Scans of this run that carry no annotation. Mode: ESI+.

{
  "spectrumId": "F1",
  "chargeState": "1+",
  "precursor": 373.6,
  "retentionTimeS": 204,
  "mz": [86.2, 146.8, 146.9, 146.9, 147.2, 173.5, 189.2, 244.3, 263.3, 285.4, 286.4, 291.4, 293.4, 299.5, 321.4, 339.4, 339.4, 357.4, 357.5, 358.5, 373.5, 373.5, 373.5, 373.6],
  "ab": [4, 2, 2, 1, 3, 2, 1, 4, 2, 37, 5, 3, 5, 4, 4, 2, 9, 2, 5, 13, 4, 10, 5, 100]
}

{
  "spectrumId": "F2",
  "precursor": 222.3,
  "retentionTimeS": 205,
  "mz": [58.1, 84.0, 85.0, 91.1, 105.2, 112.1, 118.2, 118.8, 119.2, 130.1, 130.2, 135.2, 140.1, 147.2, 158.1, 161.2, 162.3, 163.2, 173.5, 176.3, 178.3, 190.3, 204.3, 222.3, 222.4, 222.4],
  "ab": [15, 1, 1, 37, 14, 6, 2, 1, 9, 3, 6, 6, 3, 6, 4, 12, 8, 7, 7, 17, 7, 15, 38, 100, 43, 22]
}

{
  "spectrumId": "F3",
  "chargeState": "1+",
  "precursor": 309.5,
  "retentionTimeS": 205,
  "mz": [59.1, 69.1, 131.2, 159.2, 173.5, 247.4, 249.4, 259.4, 263.4, 273.4, 277.4, 291.4, 291.4, 292.4, 292.4, 309.4, 309.5, 309.5],
  "ab": [39, 5, 3, 6, 13, 8, 7, 7, 8, 8, 11, 8, 22, 10, 16, 12, 100, 48]
}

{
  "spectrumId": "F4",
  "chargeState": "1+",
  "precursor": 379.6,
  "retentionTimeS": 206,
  "mz": [71.2, 105.1, 120.2, 146.8, 178.2, 204.3, 206.2, 232.3, 232.3, 233.3, 250.3, 251.3, 335.2, 347.5, 361.5, 362.5, 362.5, 379.5, 379.5, 379.6, 379.6, 379.6],
  "ab": [6, 6, 3, 3, 4, 3, 3, 2, 88, 14, 100, 18, 2, 3, 7, 4, 3, 4, 27, 25, 14, 3]
}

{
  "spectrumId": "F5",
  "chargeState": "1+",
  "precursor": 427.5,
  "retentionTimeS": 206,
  "mz": [71.2, 85.2, 101.2, 111.2, 129.2, 134.0, 147.2, 182.2, 212.3, 253.8, 269.4, 270.4, 271.4, 272.4, 287.3, 299.4, 300.4, 393.5, 393.5, 409.5, 412.4, 427.5, 427.6, 427.6],
  "ab": [3, 4, 3, 5, 6, 1, 4, 1, 3, 1, 39, 4, 17, 2, 1, 6, 3, 1, 2, 2, 2, 100, 3, 3]
}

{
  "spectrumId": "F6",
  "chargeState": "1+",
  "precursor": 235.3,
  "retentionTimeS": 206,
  "mz": [94.2, 130.2, 132.2, 157.2, 158.2, 175.3, 175.3, 186.2, 194.1, 217.3, 218.3, 235.3, 235.4, 235.4],
  "ab": [2, 25, 19, 18, 62, 100, 2, 4, 2, 9, 7, 31, 4, 10]
}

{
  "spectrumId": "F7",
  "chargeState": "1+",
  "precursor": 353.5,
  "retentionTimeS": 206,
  "mz": [85.1, 167.2, 173.5, 184.3, 212.3, 240.3, 249.1, 267.2, 307.5, 308.5, 321.4, 325.5, 326.5, 335.5, 335.5, 336.4, 353.5, 353.5, 353.6],
  "ab": [1, 5, 5, 7, 12, 3, 2, 3, 7, 4, 6, 29, 4, 4, 6, 4, 9, 100, 5]
}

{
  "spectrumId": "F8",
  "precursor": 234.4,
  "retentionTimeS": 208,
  "mz": [100.1, 108.1, 110.2, 128.2, 130.2, 131.8, 132.1, 132.2, 133.2, 152.2, 157.2, 158.2, 173.5, 174.3, 175.3, 189.1, 194.1, 202.3, 202.3, 212.2, 218.3, 234.3, 234.4, 234.4],
  "ab": [1, 1, 5, 3, 4, 1, 1, 4, 2, 2, 3, 12, 4, 17, 21, 1, 1, 4, 13, 2, 2, 10, 100, 6]
}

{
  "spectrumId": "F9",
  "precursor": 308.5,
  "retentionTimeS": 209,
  "mz": [59.1, 120.2, 124.2, 137.2, 146.8, 146.8, 146.9, 221.1, 246.4, 247.4, 249.4, 263.4, 267.4, 277.4, 291.4, 308.4, 308.4, 308.4, 308.5, 308.5, 308.5],
  "ab": [4, 4, 3, 4, 2, 2, 1, 2, 5, 4, 4, 3, 6, 3, 17, 2, 7, 4, 27, 100, 12]
}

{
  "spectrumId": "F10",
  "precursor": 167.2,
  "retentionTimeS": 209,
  "mz": [57.0, 57.1, 75.1, 79.1, 81.2, 85.0, 93.2, 95.1, 103.1, 107.2, 109.2, 121.1, 121.2, 121.2, 126.1, 139.2, 144.1, 149.2, 149.2, 149.2, 167.2, 167.2, 167.3],
  "ab": [7, 6, 3, 3, 2, 100, 4, 3, 24, 6, 3, 13, 2, 2, 6, 3, 6, 4, 4, 4, 7, 6, 3]
}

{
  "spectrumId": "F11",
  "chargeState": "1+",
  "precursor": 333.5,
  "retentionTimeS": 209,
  "mz": [83.1, 86.1, 93.1, 111.2, 125.2, 128.2, 142.2, 173.5, 184.3, 202.3, 206.3, 255.4, 283.4, 301.4, 315.4, 333.4, 333.5, 333.5],
  "ab": [10, 14, 1, 9, 14, 10, 7, 7, 9, 14, 5, 9, 13, 18, 31, 22, 100, 19]
}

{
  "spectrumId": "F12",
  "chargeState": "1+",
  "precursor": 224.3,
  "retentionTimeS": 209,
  "mz": [57.0, 58.1, 60.1, 73.0, 79.1, 91.0, 91.1, 93.2, 95.1, 114.1, 119.2, 121.2, 132.1, 133.1, 136.2, 142.1, 155.1, 156.1, 157.1, 160.1, 165.2, 173.5, 175.2, 178.1, 183.2, 201.2, 206.3, 224.3, 224.4, 224.4, 224.4],
  "ab": [6, 14, 6, 12, 15, 6, 12, 48, 7, 100, 5, 19, 47, 5, 4, 29, 8, 11, 3, 56, 38, 4, 2, 6, 8, 5, 5, 11, 100, 47, 4]
}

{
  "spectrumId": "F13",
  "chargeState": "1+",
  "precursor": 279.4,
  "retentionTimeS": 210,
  "mz": [57.1, 59.1, 81.2, 113.2, 127.2, 139.2, 145.2, 149.2, 160.2, 172.1, 173.5, 179.3, 201.2, 202.3, 216.1, 219.3, 219.3, 233.4, 238.1, 247.4, 261.4, 261.4, 279.4, 279.4, 279.4],
  "ab": [2, 3, 2, 2, 2, 1, 2, 19, 1, 1, 4, 2, 9, 2, 3, 34, 2, 3, 1, 5, 11, 2, 100, 41, 12]
}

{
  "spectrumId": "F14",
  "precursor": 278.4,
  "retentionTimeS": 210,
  "mz": [83.1, 111.2, 127.2, 146.8, 146.9, 149.2, 151.2, 166.3, 171.2, 173.1, 173.5, 192.2, 196.2, 201.2, 204.3, 214.1, 216.3, 218.3, 219.3, 232.4, 246.4, 260.4, 260.4, 261.4, 265.9, 278.4, 278.4, 278.5, 278.5],
  "ab": [2, 2, 1, 1, 2, 2, 1, 4, 1, 2, 2, 2, 2, 5, 3, 3, 2, 7, 18, 4, 5, 5, 3, 3, 1, 6, 100, 68, 12]
}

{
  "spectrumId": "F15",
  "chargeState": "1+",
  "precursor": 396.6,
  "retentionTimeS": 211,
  "mz": [98.2, 109.1, 126.2, 136.1, 140.2, 141.2, 158.2, 170.3, 173.5, 182.3, 200.3, 218.3, 329.9, 378.5, 379.5, 379.5, 396.5, 396.6, 396.6, 396.7],
  "ab": [12, 3, 33, 3, 27, 18, 27, 15, 16, 58, 100, 72, 3, 9, 12, 13, 11, 20, 31, 7]
}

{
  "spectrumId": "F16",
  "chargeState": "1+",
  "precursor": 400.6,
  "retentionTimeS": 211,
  "mz": [83.1, 85.1, 87.1, 97.1, 99.1, 111.2, 113.1, 127.2, 129.2, 145.2, 155.2, 156.2, 169.2, 173.2, 173.5, 173.5, 187.2, 319.4, 319.4, 337.4, 347.4, 347.5, 365.4, 365.5, 366.5, 383.5, 383.5, 400.6],
  "ab": [17, 19, 12, 13, 42, 43, 6, 76, 24, 17, 100, 9, 75, 15, 13, 16, 72, 10, 20, 14, 8, 22, 28, 37, 7, 17, 16, 16]
}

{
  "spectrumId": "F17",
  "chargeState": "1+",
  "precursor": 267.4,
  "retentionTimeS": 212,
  "mz": [95.2, 136.2, 146.8, 146.9, 146.9, 161.3, 169.2, 203.3, 204.3, 207.3, 207.3, 221.3, 222.3, 231.3, 235.3, 249.4, 250.4, 267.4, 267.4, 267.4],
  "ab": [8, 5, 2, 3, 2, 6, 5, 10, 5, 20, 6, 10, 5, 32, 7, 52, 16, 17, 100, 17]
}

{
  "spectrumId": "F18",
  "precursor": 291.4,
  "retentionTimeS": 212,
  "mz": [71.0, 95.1, 97.1, 98.1, 105.1, 115.2, 173.5, 173.5, 187.8, 196.8, 204.3, 213.3, 229.4, 232.3, 234.9, 245.4, 246.4, 247.3, 250.3, 251.3, 259.4, 273.4, 274.4, 291.4, 291.4, 291.5, 291.5],
  "ab": [2, 5, 3, 2, 6, 3, 5, 7, 2, 2, 8, 2, 11, 32, 3, 8, 9, 6, 15, 5, 7, 17, 5, 8, 100, 43, 7]
}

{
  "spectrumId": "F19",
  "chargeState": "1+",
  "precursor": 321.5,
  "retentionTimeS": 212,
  "mz": [69.0, 93.9, 111.2, 173.5, 176.9, 188.0, 217.3, 217.9, 229.3, 243.4, 261.4, 271.4, 275.4, 289.4, 303.4, 303.4, 304.4, 321.4, 321.5, 321.5, 321.5],
  "ab": [2, 2, 3, 8, 2, 2, 4, 2, 16, 4, 5, 4, 6, 9, 4, 28, 6, 9, 100, 34, 6]
}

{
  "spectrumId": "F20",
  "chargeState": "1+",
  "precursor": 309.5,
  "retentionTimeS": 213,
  "mz": [59.1, 173.5, 204.3, 246.4, 247.4, 259.4, 273.4, 274.4, 277.4, 291.4, 292.4, 292.4, 309.4, 309.5, 309.5, 309.5],
  "ab": [31, 11, 6, 9, 9, 6, 11, 11, 10, 30, 7, 13, 9, 100, 42, 9]
}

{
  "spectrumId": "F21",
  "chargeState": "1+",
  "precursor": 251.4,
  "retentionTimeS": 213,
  "mz": [59.1, 88.1, 88.1, 120.2, 122.2, 140.2, 146.2, 146.9, 164.2, 187.3, 188.1, 191.3, 206.1, 211.1, 215.3, 233.3, 233.4, 234.3, 251.3, 251.4, 251.4, 251.4],
  "ab": [24, 5, 82, 9, 22, 53, 11, 4, 11, 6, 8, 6, 3, 3, 44, 81, 22, 8, 5, 50, 100, 7]
}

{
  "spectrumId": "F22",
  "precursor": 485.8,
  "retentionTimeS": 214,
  "mz": [102.2, 124.7, 128.2, 173.5, 212.1, 282.0, 302.5, 336.8, 350.0, 359.5, 387.5, 387.5, 398.3, 402.8, 405.5, 423.5, 423.5, 433.5, 433.6, 450.6, 451.5, 451.6, 451.6, 468.6, 469.6, 485.7, 485.8],
  "ab": [61, 6, 9, 14, 4, 5, 13, 5, 5, 5, 7, 7, 5, 5, 9, 5, 9, 16, 9, 6, 7, 22, 8, 6, 19, 15, 100]
}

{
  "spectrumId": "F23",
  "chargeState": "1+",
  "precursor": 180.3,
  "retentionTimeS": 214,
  "mz": [57.0, 66.0, 85.0, 91.1, 93.2, 98.1, 107.2, 114.1, 116.1, 117.1, 120.2, 132.2, 134.2, 134.2, 136.2, 152.3, 162.3, 162.3, 173.5, 180.2, 180.3, 180.3, 180.4],
  "ab": [100, 3, 3, 5, 5, 18, 4, 6, 8, 3, 27, 4, 6, 15, 8, 44, 6, 5, 5, 19, 65, 9, 7]
}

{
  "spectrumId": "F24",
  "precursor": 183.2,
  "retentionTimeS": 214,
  "mz": [57.0, 67.1, 73.0, 81.2, 91.0, 95.2, 99.1, 109.1, 109.2, 114.1, 119.1, 119.2, 123.2, 123.2, 132.1, 137.1, 138.2, 142.1, 142.1, 151.2, 155.1, 155.3, 160.1, 165.3, 173.5, 183.2, 183.3, 183.3, 183.3],
  "ab": [14, 3, 21, 8, 11, 8, 5, 2, 7, 100, 15, 3, 3, 17, 55, 3, 29, 12, 4, 4, 9, 4, 19, 7, 8, 7, 6, 6, 5]
}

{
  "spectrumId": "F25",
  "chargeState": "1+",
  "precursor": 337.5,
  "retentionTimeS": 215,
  "mz": [70.1, 85.1, 127.2, 130.2, 151.2, 173.5, 189.3, 203.2, 215.1, 233.2, 245.1, 274.4, 291.4, 305.4, 306.5, 319.4, 320.4, 320.5, 337.4, 337.5, 337.5, 337.5, 337.6],
  "ab": [19, 11, 4, 13, 4, 22, 11, 9, 5, 11, 5, 10, 10, 13, 12, 31, 21, 10, 16, 97, 100, 16, 20]
}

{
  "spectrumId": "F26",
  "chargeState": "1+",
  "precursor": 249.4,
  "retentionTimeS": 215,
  "mz": [59.1, 88.1, 95.1, 120.2, 122.2, 140.2, 146.2, 164.2, 173.5, 187.3, 188.1, 205.3, 206.1, 215.3, 233.3, 233.3, 233.4, 234.3],
  "ab": [17, 100, 4, 9, 13, 32, 20, 15, 5, 7, 3, 6, 4, 42, 75, 4, 9, 4]
}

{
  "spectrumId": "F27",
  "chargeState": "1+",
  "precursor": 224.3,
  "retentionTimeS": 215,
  "mz": [57.0, 58.1, 60.1, 73.0, 79.1, 91.0, 91.1, 93.2, 95.1, 98.1, 114.1, 115.1, 119.1, 119.2, 121.2, 132.1, 133.1, 138.1, 142.1, 156.1, 157.1, 160.1, 164.2, 165.2, 173.5, 178.1, 192.3, 201.2, 206.3, 224.3, 224.4, 224.4],
  "ab": [8, 13, 5, 5, 17, 2, 11, 49, 4, 7, 100, 3, 2, 4, 19, 16, 2, 2, 56, 5, 2, 21, 4, 33, 4, 4, 4, 4, 4, 9, 89, 75]
}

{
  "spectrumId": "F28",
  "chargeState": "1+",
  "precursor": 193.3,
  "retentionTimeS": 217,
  "mz": [96.2, 108.1, 137.2, 149.2, 150.2, 178.3, 193.3],
  "ab": [2, 1, 15, 2, 6, 14, 100]
}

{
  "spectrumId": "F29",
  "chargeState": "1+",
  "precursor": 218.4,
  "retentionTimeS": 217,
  "mz": [69.1, 69.1, 79.1, 86.1, 87.1, 96.2, 97.2, 114.2, 115.1, 115.2, 123.2, 132.2, 151.2, 177.1, 200.3, 218.3, 218.3, 218.4, 218.4],
  "ab": [2, 10, 4, 4, 6, 13, 2, 100, 6, 4, 2, 16, 2, 10, 29, 2, 8, 14, 27]
}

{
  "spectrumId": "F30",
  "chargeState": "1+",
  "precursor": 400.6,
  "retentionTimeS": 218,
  "mz": [69.1, 85.1, 97.1, 99.1, 111.2, 113.1, 127.2, 129.2, 141.2, 145.2, 155.2, 156.2, 169.2, 173.2, 173.5, 187.2, 269.3, 301.4, 319.4, 319.4, 337.4, 347.4, 347.5, 365.4, 365.5, 382.5, 383.5, 383.5, 400.5, 400.5],
  "ab": [11, 14, 41, 46, 45, 6, 96, 13, 11, 26, 100, 9, 27, 15, 12, 89, 40, 13, 15, 14, 12, 14, 21, 27, 28, 14, 19, 25, 14, 13]
}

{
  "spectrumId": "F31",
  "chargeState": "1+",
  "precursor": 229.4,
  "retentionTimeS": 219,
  "mz": [55.1, 70.1, 72.2, 81.2, 95.1, 95.2, 105.2, 109.2, 109.2, 130.2, 133.2, 151.2, 215.3, 229.3, 229.4, 229.4],
  "ab": [5, 28, 35, 4, 2, 5, 3, 3, 3, 100, 3, 3, 3, 2, 5, 7]
}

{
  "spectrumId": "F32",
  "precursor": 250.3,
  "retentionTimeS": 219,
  "mz": [88.1, 105.1, 189.3, 204.3, 217.3, 232.3, 232.3, 233.3, 250.3, 250.4],
  "ab": [6, 5, 8, 9, 16, 19, 100, 4, 3, 42]
}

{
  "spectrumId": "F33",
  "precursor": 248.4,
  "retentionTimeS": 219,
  "mz": [137.2, 169.2, 188.3, 203.3, 216.3, 231.3, 248.3, 248.4, 248.4, 248.4, 248.4, 248.4],
  "ab": [4, 7, 8, 12, 15, 100, 3, 3, 13, 2, 30, 2]
}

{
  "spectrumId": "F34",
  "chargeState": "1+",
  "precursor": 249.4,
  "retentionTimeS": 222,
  "mz": [188.3, 203.3, 216.3, 231.3, 249.4],
  "ab": [10, 12, 17, 100, 43]
}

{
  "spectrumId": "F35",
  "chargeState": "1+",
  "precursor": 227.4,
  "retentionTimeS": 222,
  "mz": [55.1, 83.2, 100.2, 209.4, 227.4],
  "ab": [9, 6, 100, 23, 40]
}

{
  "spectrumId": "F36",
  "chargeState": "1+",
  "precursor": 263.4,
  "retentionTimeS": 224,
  "mz": [70.1, 144.2, 158.3, 169.2, 174.3, 185.3, 198.3, 201.3, 203.3, 213.3, 216.3, 216.3, 231.3, 245.4, 263.4, 263.4, 263.4],
  "ab": [10, 10, 18, 1, 7, 5, 7, 4, 3, 37, 4, 18, 30, 22, 7, 100, 3]
}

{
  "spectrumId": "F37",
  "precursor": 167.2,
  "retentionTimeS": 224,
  "mz": [57.0, 57.1, 75.1, 79.1, 81.2, 85.0, 93.2, 95.1, 103.1, 107.2, 107.2, 109.2, 121.1, 121.2, 121.2, 124.1, 126.1, 139.2, 144.1, 149.2, 149.2, 167.2, 167.2, 167.2, 167.3],
  "ab": [10, 6, 3, 5, 3, 100, 6, 2, 25, 2, 6, 2, 9, 3, 4, 2, 5, 4, 4, 3, 6, 7, 5, 6, 5]
}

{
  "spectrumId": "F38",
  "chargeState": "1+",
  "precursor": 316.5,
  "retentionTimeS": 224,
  "mz": [84.2, 85.1, 87.1, 99.1, 115.2, 123.2, 149.2, 159.2, 173.5, 176.3, 216.3, 217.3, 281.4, 299.4, 316.5, 316.5, 316.5],
  "ab": [4, 5, 4, 5, 6, 4, 3, 19, 7, 21, 78, 4, 5, 4, 20, 19, 100]
}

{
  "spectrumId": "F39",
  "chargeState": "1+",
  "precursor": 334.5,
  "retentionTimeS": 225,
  "mz": [85.1, 113.1, 127.2, 128.2, 136.0, 146.8, 146.9, 174.2, 185.2, 188.3, 201.1, 203.2, 214.3, 256.4, 275.4, 289.4, 302.4, 303.4, 316.5, 317.4, 317.5, 334.5, 334.5, 334.5, 334.6],
  "ab": [4, 2, 1, 4, 1, 1, 2, 8, 2, 8, 1, 3, 5, 7, 4, 4, 6, 13, 15, 4, 7, 7, 100, 94, 3]
}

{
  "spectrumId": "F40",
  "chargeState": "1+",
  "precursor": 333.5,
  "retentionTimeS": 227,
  "mz": [111.2, 149.2, 165.2, 214.3, 241.3, 242.3, 256.4, 273.4, 301.4, 302.4, 315.4, 316.5, 333.4, 333.5, 333.5, 333.5],
  "ab": [3, 3, 3, 4, 10, 12, 4, 10, 100, 13, 6, 4, 3, 69, 18, 4]
}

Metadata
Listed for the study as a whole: Synechococcus, environmental samples
Mass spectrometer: Orbitrap ID-X
Extract: PPL solid-phase extraction
Method: Orbitrap ID-X, positive mode, MS2
Title: DOM Interlab-LCMS 2021 - lab13
Tags: DOM, Interlab study
